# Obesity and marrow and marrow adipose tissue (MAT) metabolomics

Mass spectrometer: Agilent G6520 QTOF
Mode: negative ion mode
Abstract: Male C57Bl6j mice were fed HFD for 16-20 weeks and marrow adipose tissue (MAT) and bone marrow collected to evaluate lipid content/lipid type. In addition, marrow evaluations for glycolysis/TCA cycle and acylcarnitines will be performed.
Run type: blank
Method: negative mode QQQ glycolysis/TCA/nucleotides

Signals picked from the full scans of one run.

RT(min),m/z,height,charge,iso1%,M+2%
18.77,434.3,4.8e2,-,-,-
18.77,282.3,4.1e2,-,-,-
18.77,260.9,4.0e2,-,-,-
18.77,417.1,2.8e2,-,-,-
18.87,211.9,3.5e2,-,-,-
18.90,532.3,5.0e2,-,-,-
18.90,447.3,4.8e2,-,-,-
18.90,471.3,3.4e2,-,-,-
18.92,449.3,4.8e2,-,-,-
18.92,527.3,4.6e2,-,-,-
18.92,368.9,3.8e2,-,-,-
18.92,277.0,3.2e2,-,-,-
18.92,326.0,3.2e2,-,-,-
18.92,380.9,3.0e2,-,-,-
18.93,430.8,4.3e2,-,-,-
18.93,514.3,3.5e2,-,-,-
18.93,401.2,3.2e2,-,-,-
18.93,272.9,3.0e2,-,-,-
18.95,546.3,5.2e2,-,-,-
18.95,444.9,4.0e2,-,-,-
18.95,253.2,3.7e2,-,-,-
18.95,317.1,3.0e2,-,-,-
18.95,581.4,2.2e2,-,-,-
18.97,445.2,3.6e2,-,-,-
18.98,274.0,5.6e2,-,-,-
18.98,367.9,5.0e2,-,-,-
18.98,420.2,3.0e2,-,-,-
19.00,403.0,5.1e2,-,-,-
19.00,332.1,4.4e2,-,-,-
19.00,516.3,4.0e2,-,-,-
19.02,535.8,2.7e2,-,-,-
19.10,326.0,4.3e2,-,-,-
19.12,419.2,5.4e2,-,-,-
19.12,194.9,4.1e2,-,-,-
19.13,313.9,5.1e2,-,-,-
19.13,477.3,4.4e2,-,-,-
19.13,460.2,3.9e2,-,-,-
19.15,663.3,3.3e2,-,-,-
19.17,560.9,2.7e2,-,-,-
19.23,445.2,3.8e2,-,-,-
19.27,421.2,3.8e2,-,-,-
19.30,490.8,4.9e2,-,-,-
19.31,499.3,5.1e2,-,-,-
19.31,449.3,3.9e2,-,-,-
19.31,458.2,3.4e2,-,-,-
19.35,251.0,3.2e2,-,-,-
19.36,119.0,5.7e2,-,-,-
19.36,277.0,3.5e2,-,-,-
19.36,420.2,3.4e2,-,-,-
19.38,485.3,5.1e2,-,-,-
19.38,253.2,3.6e2,-,-,-
19.38,401.2,2.9e2,-,-,-
19.38,358.2,2.9e2,-,-,-
19.40,176.0,5.3e2,-,-,-
19.40,516.3,4.0e2,-,-,-
19.40,447.3,4.0e2,-,-,-
19.40,444.9,3.2e2,-,-,-
19.41,477.3,4.6e2,-,-,-
19.41,350.9,4.3e2,-,-,-
19.41,546.3,4.1e2,-,-,-
19.41,671.3,3.5e2,-,-,-
19.45,311.2,4.3e2,-,-,-
19.45,331.0,3.2e2,-,-,-
19.50,329.1,3.5e2,-,-,-
19.50,274.0,2.6e2,-,-,-
19.53,136.9,5.3e2,-,-,-
19.53,289.1,5.2e2,-,-,-
19.53,403.0,5.0e2,-,-,-
19.53,326.0,4.1e2,-,-,-
19.53,447.3,3.6e2,-,-,-
19.55,514.3,3.7e2,-,-,-
19.55,354.9,3.0e2,-,-,-
19.55,251.0,3.0e2,-,-,-
19.60,460.2,3.3e2,-,-,-
19.60,420.2,2.9e2,-,-,-
19.63,155.9,4.3e2,-,-,-
19.70,671.3,5.2e2,-,-,-
19.71,445.2,4.6e2,-,-,-
19.71,474.3,3.7e2,-,-,-
19.73,233.1,4.8e2,-,-,-
19.73,326.0,3.8e2,-,-,-
19.73,458.2,3.4e2,-,-,-
19.73,449.3,3.3e2,-,-,-
19.75,579.3,3.4e2,-,-,-
19.75,546.3,3.4e2,-,-,-
19.76,260.9,3.8e2,-,-,-
19.81,136.9,4.7e2,-,-,-
19.86,176.0,4.1e2,-,-,-
19.86,511.3,3.4e2,-,-,-
19.86,329.1,3.3e2,-,-,-
19.86,527.3,2.5e2,-,-,-
19.88,544.3,4.1e2,-,-,-
19.88,116.1,4.0e2,-,-,-
19.88,546.3,3.8e2,-,-,-
19.88,673.3,3.3e2,-,-,-
19.88,251.0,3.2e2,-,-,-
19.90,499.3,5.6e2,-,-,-
19.90,375.2,4.7e2,-,-,-
19.90,447.3,4.6e2,-,-,-
19.90,331.0,4.0e2,-,-,-
19.90,528.3,2.6e2,-,-,-
19.91,558.1,5.1e2,-,-,-
19.91,474.3,4.0e2,-,-,-
19.91,253.2,3.5e2,-,-,-
19.91,332.1,3.3e2,-,-,-
19.93,136.9,3.9e2,-,-,-
19.98,532.3,4.4e2,-,-,-
20.01,663.3,5.6e2,-,-,-
20.01,380.9,3.4e2,-,-,-
20.01,332.9,3.2e2,-,-,-
20.01,471.3,3.0e2,-,-,-
20.03,490.8,4.7e2,-,-,-
20.03,421.2,2.9e2,-,-,-
20.04,506.3,4.2e2,-,-,-
20.04,420.2,3.7e2,-,-,-
20.06,578.8,2.8e2,-,-,-
20.11,473.9,2.9e2,-,-,-
20.14,260.9,4.2e2,-,-,-
20.18,235.9,4.1e2,-,-,-
20.23,458.2,3.6e2,-,-,-
20.23,329.0,3.5e2,-,-,-
20.23,475.8,2.8e2,-,-,-
20.24,444.9,3.0e2,-,-,-
20.24,380.9,2.7e2,-,-,-
20.26,471.3,2.2e2,-,-,-
20.28,445.2,4.7e2,-,-,-
20.28,460.2,4.0e2,-,-,-
20.29,136.9,5.0e2,-,-,-
20.29,673.3,4.1e2,-,-,-
20.29,479.3,3.5e2,-,-,-
20.29,332.1,3.2e2,-,-,-
20.29,326.0,2.8e2,-,-,-
20.33,516.3,4.7e2,-,-,-
20.36,353.9,3.4e2,-,-,-
20.38,233.1,5.4e2,-,-,-
20.38,764.1,5.2e2,-,-,-
20.38,413.8,2.8e2,-,-,-
20.39,447.3,4.1e2,-,-,-
20.39,408.3,3.7e2,-,-,-
20.39,506.3,3.2e2,-,-,-
20.41,380.9,3.9e2,-,-,-
20.43,435.3,3.0e2,-,-,-
20.44,411.1,4.6e2,-,-,-
20.44,544.3,3.0e2,-,-,-
20.44,519.3,2.9e2,-,-,-
20.48,329.1,3.5e2,-,-,-
20.49,372.0,5.5e2,-,-,-
20.49,434.3,4.4e2,-,-,-
20.49,129.0,4.2e2,-,-,-
20.49,458.2,3.6e2,-,-,-
20.51,449.3,4.7e2,-,-,-
20.54,546.3,5.3e2,-,-,-
20.54,272.9,4.7e2,-,-,-
20.54,558.1,4.5e2,-,-,-
20.54,401.2,3.6e2,-,-,-
20.56,506.3,4.8e2,-,-,-
20.56,460.2,4.0e2,-,-,-
20.57,276.9,5.1e2,-,-,-
20.57,450.9,4.4e2,-,-,-
20.57,420.2,4.0e2,-,-,-
20.57,673.3,3.7e2,-,-,-
20.57,289.1,3.7e2,-,-,-
20.61,514.3,3.3e2,-,-,-
20.61,681.3,3.0e2,-,-,-
20.62,516.3,3.9e2,-,-,-
20.62,275.0,3.6e2,-,-,-
20.64,136.9,3.8e2,-,-,-
20.64,326.0,3.7e2,-,-,-
20.66,476.8,3.5e2,-,-,-
20.67,251.0,3.2e2,-,-,-
20.76,176.0,4.3e2,-,-,-
20.76,579.3,3.6e2,-,-,-
20.77,447.3,5.1e2,-,-,-
20.79,367.9,5.2e2,-,-,-
20.79,390.3,5.0e2,-,-,-
20.79,449.3,3.7e2,-,-,-
20.81,291.1,4.5e2,-,-,-
20.81,116.1,4.1e2,-,-,-
20.81,518.9,3.3e2,-,-,-
20.82,272.9,4.3e2,-,-,-
20.82,578.8,3.9e2,-,-,-
20.86,527.3,3.9e2,-,-,-
20.89,332.9,4.3e2,-,-,-
20.89,479.3,2.8e2,-,-,-
20.91,156.9,2.8e2,-,-,-
20.92,519.3,4.3e2,-,-,-
20.96,253.0,4.9e2,-,-,-
20.96,506.3,4.1e2,-,-,-
20.96,476.8,2.8e2,-,-,-
20.99,475.3,4.7e2,-,-,-
20.99,291.1,2.4e2,-,-,-
21.01,403.0,4.5e2,-,-,-
21.01,518.3,4.4e2,-,-,-
21.01,457.8,4.2e2,-,-,-
21.01,388.1,3.6e2,-,-,-
21.01,681.3,2.8e2,-,-,-
21.02,136.9,5.2e2,-,-,-
21.02,272.9,4.2e2,-,-,-
21.02,444.9,4.0e2,-,-,-
21.02,458.2,3.5e2,-,-,-
21.04,289.1,4.9e2,-,-,-
21.04,449.3,4.1e2,-,-,-
21.06,514.3,3.1e2,-,-,-
21.06,519.3,3.0e2,-,-,-
21.06,173.1,2.8e2,-,-,-
21.07,211.9,3.9e2,-,-,-
21.07,331.1,2.7e2,-,-,-
21.09,176.0,3.8e2,-,-,-
21.11,156.9,3.6e2,-,-,-
21.14,502.3,5.5e2,-,-,-
21.16,279.2,5.3e2,-,-,-
21.16,353.9,4.3e2,-,-,-
21.17,579.3,5.3e2,-,-,-
21.20,535.8,4.5e2,-,-,-
21.20,673.3,4.1e2,-,-,-
21.20,316.0,2.9e2,-,-,-
21.22,558.1,4.0e2,-,-,-
21.22,173.1,3.4e2,-,-,-
21.24,546.3,3.7e2,-,-,-
21.24,288.1,3.3e2,-,-,-
21.24,519.3,3.0e2,-,-,-
21.27,458.2,4.1e2,-,-,-
21.27,214.9,3.9e2,-,-,-
21.27,439.9,3.8e2,-,-,-
21.29,198.0,4.3e2,-,-,-
21.29,251.0,3.4e2,-,-,-
21.30,235.9,4.6e2,-,-,-
21.30,373.0,3.7e2,-,-,-
21.30,332.1,2.8e2,-,-,-
21.32,116.1,5.3e2,-,-,-
21.32,460.2,3.8e2,-,-,-
21.32,565.3,2.9e2,-,-,-
21.34,134.9,5.6e2,-,-,-
21.34,253.0,4.2e2,-,-,-
21.34,421.2,2.7e2,-,-,-
21.35,233.1,5.3e2,-,-,-
21.35,516.3,4.6e2,-,-,-
21.35,447.3,4.6e2,-,-,-
21.35,358.2,3.0e2,-,-,-
21.37,413.8,4.9e2,-,-,-
21.37,274.1,3.9e2,-,-,-
21.39,169.0,4.8e2,-,-,-
21.39,380.9,3.4e2,-,-,-
21.39,390.3,2.8e2,-,-,-
21.39,594.8,2.6e2,-,-,-
21.40,420.2,3.4e2,-,-,-
21.40,605.3,2.8e2,-,-,-
21.49,415.2,2.8e2,-,-,-
21.50,136.9,5.6e2,-,-,-
21.50,235.9,4.3e2,-,-,-
21.55,354.9,3.1e2,-,-,-
21.57,578.8,4.8e2,-,-,-
21.57,250.9,3.7e2,-,-,-
21.59,403.0,4.4e2,-,-,-
21.59,424.9,2.7e2,-,-,-
21.60,558.1,3.2e2,-,-,-
21.60,390.3,2.6e2,-,-,-
21.62,119.0,5.5e2,-,-,-
21.62,471.3,4.5e2,-,-,-
21.62,506.3,4.3e2,-,-,-
21.62,449.3,4.2e2,-,-,-
21.62,214.9,3.8e2,-,-,-
21.64,579.3,3.6e2,-,-,-
21.70,518.8,3.0e2,-,-,-
21.72,289.1,3.4e2,-,-,-
21.72,476.8,3.1e2,-,-,-
21.72,341.0,2.4e2,-,-,-
21.74,350.9,3.2e2,-,-,-
21.75,194.9,4.6e2,-,-,-
21.75,136.9,4.1e2,-,-,-
21.75,276.9,4.1e2,-,-,-
21.75,389.0,3.3e2,-,-,-
21.77,546.3,3.1e2,-,-,-
21.79,663.3,4.0e2,-,-,-
21.79,134.9,3.9e2,-,-,-
21.80,434.3,3.9e2,-,-,-
21.80,261.1,2.8e2,-,-,-
21.85,274.1,4.6e2,-,-,-
21.87,473.8,3.4e2,-,-,-
21.87,558.1,2.9e2,-,-,-
21.90,449.3,5.6e2,-,-,-
21.90,375.2,3.9e2,-,-,-
21.90,408.3,3.0e2,-,-,-
21.93,345.1,4.0e2,-,-,-
21.95,59.0,4.6e2,-,-,-
21.97,276.9,4.6e2,-,-,-
21.97,169.0,4.1e2,-,-,-
21.97,361.0,3.8e2,-,-,-
21.97,413.8,3.7e2,-,-,-
21.98,578.8,4.0e2,-,-,-
22.00,434.3,4.0e2,-,-,-
22.00,476.8,3.3e2,-,-,-
22.05,332.1,3.8e2,-,-,-
22.05,214.9,3.4e2,-,-,-
22.07,460.2,4.3e2,-,-,-
22.07,671.3,4.2e2,-,-,-
22.07,535.8,4.0e2,-,-,-
22.08,136.9,5.0e2,-,-,-
22.08,119.0,4.4e2,-,-,-
22.08,414.8,3.6e2,-,-,-
22.08,274.1,3.4e2,-,-,-
22.08,173.1,3.1e2,-,-,-
22.10,235.9,3.7e2,-,-,-
22.12,194.9,3.5e2,-,-,-
22.12,344.0,3.1e2,-,-,-
22.13,426.0,3.1e2,-,-,-
22.15,527.3,3.5e2,-,-,-
22.15,403.0,3.2e2,-,-,-
22.15,211.9,2.6e2,-,-,-
22.17,345.1,5.4e2,-,-,-
22.17,249.1,4.7e2,-,-,-
22.17,156.9,4.6e2,-,-,-
22.17,514.3,3.4e2,-,-,-
22.17,544.3,2.6e2,-,-,-
22.18,155.9,4.2e2,-,-,-
22.18,476.3,3.1e2,-,-,-
22.18,332.1,3.0e2,-,-,-
22.20,445.2,5.1e2,-,-,-
22.20,516.3,3.6e2,-,-,-
22.30,546.3,3.6e2,-,-,-
22.32,491.3,4.4e2,-,-,-
22.32,289.1,3.9e2,-,-,-
22.32,594.8,3.1e2,-,-,-
22.33,473.8,3.4e2,-,-,-
22.33,408.3,2.8e2,-,-,-
22.35,419.2,4.6e2,-,-,-
22.35,485.3,4.2e2,-,-,-
22.35,506.3,4.1e2,-,-,-
22.35,697.3,4.0e2,-,-,-
22.35,176.0,4.0e2,-,-,-
22.35,536.8,4.0e2,-,-,-
22.35,550.8,3.3e2,-,-,-
22.35,671.3,3.3e2,-,-,-
22.35,119.0,3.1e2,-,-,-
22.37,532.3,5.2e2,-,-,-
22.37,233.1,4.9e2,-,-,-
22.37,156.9,3.7e2,-,-,-
22.37,474.3,3.4e2,-,-,-
22.37,401.2,3.2e2,-,-,-
22.37,403.0,3.1e2,-,-,-
22.37,434.3,2.7e2,-,-,-
22.38,460.2,3.4e2,-,-,-
22.38,326.0,2.8e2,-,-,-
22.40,345.1,3.5e2,-,-,-
22.43,131.0,3.3e2,-,-,-
22.43,458.2,2.9e2,-,-,-
22.43,673.3,2.5e2,-,-,-
22.47,479.3,2.8e2,-,-,-
22.48,447.3,4.4e2,-,-,-
22.50,332.0,3.5e2,-,-,-
22.51,339.0,5.6e2,-,-,-
22.51,518.9,3.5e2,-,-,-
22.51,277.0,3.1e2,-,-,-
22.53,413.8,2.2e2,-,-,-
22.55,279.2,3.3e2,-,-,-
22.56,414.8,3.1e2,-,-,-
22.58,460.2,2.8e2,-,-,-
22.65,500.8,3.2e2,-,-,-
22.71,253.0,3.8e2,-,-,-
22.73,131.0,3.0e2,-,-,-
22.76,578.8,4.1e2,-,-,-
22.76,637.3,4.0e2,-,-,-
22.76,479.3,3.2e2,-,-,-
22.78,536.8,3.5e2,-,-,-
22.80,594.8,4.8e2,-,-,-
22.80,403.0,3.0e2,-,-,-
22.81,663.3,3.6e2,-,-,-
22.81,287.1,2.8e2,-,-,-
22.83,353.9,5.0e2,-,-,-
22.83,464.3,4.6e2,-,-,-
22.83,119.0,3.5e2,-,-,-
22.83,345.1,3.3e2,-,-,-
22.85,233.1,5.0e2,-,-,-
22.85,199.8,4.8e2,-,-,-
22.85,214.9,3.7e2,-,-,-
22.85,673.3,3.7e2,-,-,-
22.85,671.3,3.6e2,-,-,-
22.85,546.3,3.0e2,-,-,-
22.86,279.2,4.4e2,-,-,-
22.86,474.3,3.7e2,-,-,-
22.86,289.1,3.3e2,-,-,-
22.88,499.3,5.3e2,-,-,-
22.88,354.9,4.3e2,-,-,-
22.88,445.2,3.9e2,-,-,-
22.88,449.3,3.7e2,-,-,-
22.90,475.3,4.3e2,-,-,-
22.90,414.8,3.7e2,-,-,-
22.91,486.3,5.5e2,-,-,-
22.91,339.0,5.1e2,-,-,-
22.91,531.3,3.9e2,-,-,-
22.91,550.8,3.4e2,-,-,-
22.93,368.9,4.4e2,-,-,-
23.06,485.3,3.8e2,-,-,-
23.11,235.9,4.5e2,-,-,-
23.11,403.0,4.3e2,-,-,-
23.11,199.8,3.7e2,-,-,-
23.11,445.2,3.6e2,-,-,-
23.11,475.3,3.5e2,-,-,-
23.13,339.0,4.1e2,-,-,-
23.13,500.8,3.3e2,-,-,-
